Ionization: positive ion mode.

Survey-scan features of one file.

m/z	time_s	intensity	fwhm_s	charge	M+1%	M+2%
647.139	314	5.6e1	6	-	-	-
472.169	316	3.3e1	3	-	-	-
102.013	318	4.1e1	3	-	-	-
747.324	319	3.1e1	5	-	-	-
839.342	322	4.3e1	6	1	57	-
647.132	324	3.8e1	6	-	-	-
502.173	325	6.3e1	6	1	35	-
154.988	325	4.9e1	7	-	-	-
592.187	325	7.1e1	6	-	-	-
207.069	325	5.5e1	7	-	-	-
593.189	325	4.6e1	4	-	-	-
102.016	331	5.2e1	15	-	-	-
154.990	333	4.3e1	10	-	-	-
141.962	334	7.8e1	91	-	-	-
115.967	334	3.0e1	6	-	-	-
111.984	336	4.4e1	14	-	-	-
442.098	340	3.6e1	4	-	-	-
156.976	340	3.0e1	6	-	-	-
575.178	341	6.9e1	7	-	-	-
575.187	343	6.6e1	6	1	46	-
665.289	343	5.9e1	7	-	-	-
207.160	343	3.9e1	4	-	-	-
202.126	343	3.5e1	6	-	-	-
207.068	343	4.2e1	8	-	-	-
209.157	344	3.8e1	8	-	-	-
603.287	344	3.6e1	8	-	-	-
457.205	345	5.1e1	4	-	-	-
592.182	345	3.2e1	6	-	-	-
309.229	346	5.0e1	6	-	-	-
809.333	346	3.6e1	5	-	-	-
154.993	348	4.5e1	7	-	-	-
439.203	351	3.3e1	6	-	-	-
159.967	351	3.5e1	23	-	-	-
102.014	352	5.3e1	21	1	10	-
398.168	354	4.4e1	6	-	-	-
451.088	354	4.1e1	4	-	-	-
202.129	355	4.1e1	4	-	-	-
414.165	355	4.6e1	6	-	-	-
236.116	356	7.3e1	7	-	-	-
143.042	357	3.5e1	12	-	-	-
635.279	357	5.2e1	7	-	-	-
111.985	357	4.6e1	55	-	-	-
355.125	359	3.2e1	7	-	-	-
325.109	361	5.4e1	7	-	-	-
102.015	363	4.7e1	31	-	-	-
369.119	363	3.4e1	5	-	-	-
158.007	364	1.0e2	4	-	-	-
154.991	367	4.7e1	15	-	-	-
111.982	367	3.9e1	4	-	-	-
182.987	368	3.7e1	6	-	-	-
575.179	370	5.9e1	8	-	-	-
115.968	371	2.9e1	8	-	-	-
156.971	377	3.1e1	8	-	-	-
677.288	380	3.0e1	5	-	-	-
186.960	381	9.3e1	93	-	-	-
525.202	381	8.8e1	8	1	30	-
596.119	381	4.9e1	9	-	-	-
597.130	381	3.4e1	7	1	47	-
191.146	382	4.2e1	7	-	-	-
575.182	382	3.4e1	6	-	-	-
143.042	382	2.9e1	16	-	-	-
525.197	385	7.6e1	4	-	-	-
141.962	389	7.5e1	50	-	-	-
154.991	390	5.7e1	22	-	-	-
102.014	392	4.4e1	6	-	-	-
182.971	394	3.7e1	5	-	-	-
102.018	396	5.9e1	9	-	-	-
169.981	399	3.8e1	22	-	-	-
154.990	400	4.4e1	2	-	-	-
111.985	401	4.3e1	2	-	-	-
102.015	403	4.1e1	15	-	-	-
128.953	406	9.5e1	118	-	-	-
143.041	406	2.9e1	22	-	-	-
186.959	407	1.0e2	44	-	-	-
159.969	410	3.2e1	21	-	-	-
154.989	412	5.0e1	8	-	-	-
169.982	414	3.1e1	4	-	-	-
169.979	417	3.7e1	4	-	-	-
130.969	418	1.1e2	301	-	-	-
102.014	418	4.6e1	8	-	-	-
158.005	421	1.2e2	192	-	-	-
111.985	424	5.0e1	26	-	-	-
102.013	426	4.4e1	9	-	-	-
159.969	429	3.3e1	4	-	-	-
163.041	429	3.1e1	12	-	-	-
159.965	432	3.6e1	5	-	-	-
169.980	435	3.6e1	19	-	-	-
154.992	437	5.3e1	30	-	-	-
182.976	440	3.7e1	6	-	-	-
102.013	441	3.9e1	5	-	-	-
128.953	442	1.0e2	19	-	-	-
169.984	443	3.2e1	4	-	-	-
141.962	445	7.9e1	52	-	-	-
112.017	445	5.2e1	15	-	-	-
102.016	446	5.1e1	32	-	-	-
186.960	449	1.0e2	27	-	-	-
159.967	452	3.4e1	31	-	-	-
171.996	454	3.1e1	3	-	-	-
130.010	455	8.2e1	247	-	-	-
111.986	456	5.3e1	51	-	-	-
182.981	457	3.6e1	5	-	-	-
149.956	459	3.0e1	21	-	-	-
169.980	461	3.6e1	39	-	-	-
186.960	469	1.0e2	23	1	12	-
154.991	469	5.3e1	11	-	-	-
141.964	471	6.2e1	3	-	-	-
169.983	474	3.6e1	9	-	-	-
156.971	475	3.0e1	9	-	-	-
482.224	478	7.0e1	8	1	22	-
518.113	478	4.0e1	6	-	-	-
159.966	480	3.5e1	21	-	-	-
317.056	480	3.5e1	7	-	-	-
128.953	481	9.4e1	64	-	-	-
335.062	481	3.4e1	3	-	-	-
184.982	484	3.3e1	5	-	-	-
102.015	484	4.3e1	12	-	-	-
335.066	486	3.2e1	8	-	-	-
482.231	487	5.1e1	12	-	-	-
111.984	488	4.3e1	8	-	-	-
102.016	490	4.3e1	33	-	-	-
228.201	493	6.4e1	6	1	25	-
154.992	495	4.4e1	3	-	-	-
149.956	499	3.6e1	22	-	-	-
111.986	500	4.1e1	9	-	-	-
154.992	500	4.9e1	13	-	-	-
228.200	503	4.5e1	8	-	-	-
169.978	503	3.1e1	5	-	-	-
111.983	506	4.4e1	11	-	-	-
228.197	507	3.5e1	8	-	-	-
169.980	507	3.2e1	5	-	-	-
387.183	507	3.4e1	4	-	-	-
159.967	507	2.9e1	11	-	-	-
143.043	512	4.1e1	5	-	-	-
159.970	512	3.3e1	17	-	-	-
158.005	512	1.0e2	245	-	-	-
171.997	513	3.0e1	6	-	-	-
169.982	514	3.1e1	8	-	-	-
149.957	516	3.3e1	8	-	-	-
186.960	517	1.1e2	56	-	-	-
111.522	519	3.0e1	12	-	-	-
182.977	522	3.7e1	5	-	-	-
171.995	522	3.3e1	16	-	-	-
128.954	523	9.1e1	84	-	-	-
169.980	526	3.4e1	14	-	-	-
154.995	527	4.9e1	4	-	-	-
141.962	529	7.7e1	62	-	-	-
112.018	529	6.5e1	88	-	-	-
111.986	532	5.0e1	21	-	-	-
149.956	532	3.2e1	26	-	-	-
154.995	532	3.9e1	6	-	-	-
159.967	533	3.1e1	18	-	-	-
139.989	534	3.1e1	5	-	-	-
432.242	535	1.2e2	24	1	38	-
466.227	535	7.4e1	14	-	-	-
141.960	535	5.7e1	4	-	-	-
486.100	535	7.8e1	22	-	-	-
369.174	535	5.2e1	10	-	-	-
409.164	536	6.8e1	5	-	-	-
121.067	536	1.2e2	20	1	12	-
281.101	537	6.0e1	9	-	-	-
111.983	537	3.8e1	5	-	-	-
488.261	537	3.6e1	7	-	-	-
475.254	538	3.4e1	9	-	-	-
169.980	538	3.4e1	4	-	-	-
171.994	538	3.0e1	9	-	-	-
489.113	539	3.3e1	4	-	-	-
389.189	540	7.7e1	13	-	-	-
281.105	540	5.9e1	18	-	-	-
139.991	540	3.0e1	17	-	-	-
409.169	542	6.9e1	5	-	-	-
409.164	542	6.2e1	14	-	-	-
790.399	543	8.3e1	10	-	-	-
159.968	543	3.0e1	12	-	-	-
369.171	544	4.1e1	8	-	-	-
475.257	544	3.1e1	4	-	-	-
111.986	545	4.6e1	16	-	-	-
409.171	545	7.5e1	7	-	-	-
141.964	547	6.9e1	17	-	-	-
102.015	547	3.9e1	20	-	-	-
267.129	549	7.8e1	2	-	-	-
419.231	551	5.8e1	4	-	-	-
182.976	552	3.7e1	4	-	-	-
404.213	553	1.2e2	14	-	-	-
267.125	553	7.3e1	9	-	-	-
419.227	553	6.0e1	3	-	-	-
389.193	555	4.9e1	13	-	-	-
115.967	556	3.4e1	100	-	-	-
169.979	557	3.3e1	14	-	-	-
139.987	557	3.0e1	7	-	-	-
149.957	557	3.5e1	15	-	-	-
790.399	557	2.9e1	9	-	-	-
475.259	558	3.1e1	12	-	-	-
141.963	560	7.3e1	6	-	-	-
419.232	561	6.5e1	11	-	-	-
425.143	561	5.0e1	11	-	-	-
369.175	561	3.3e1	6	-	-	-
154.992	562	4.5e1	6	-	-	-
242.284	563	5.9e1	4	-	-	-
432.243	563	7.8e1	12	-	-	-
409.166	563	6.0e1	6	-	-	-
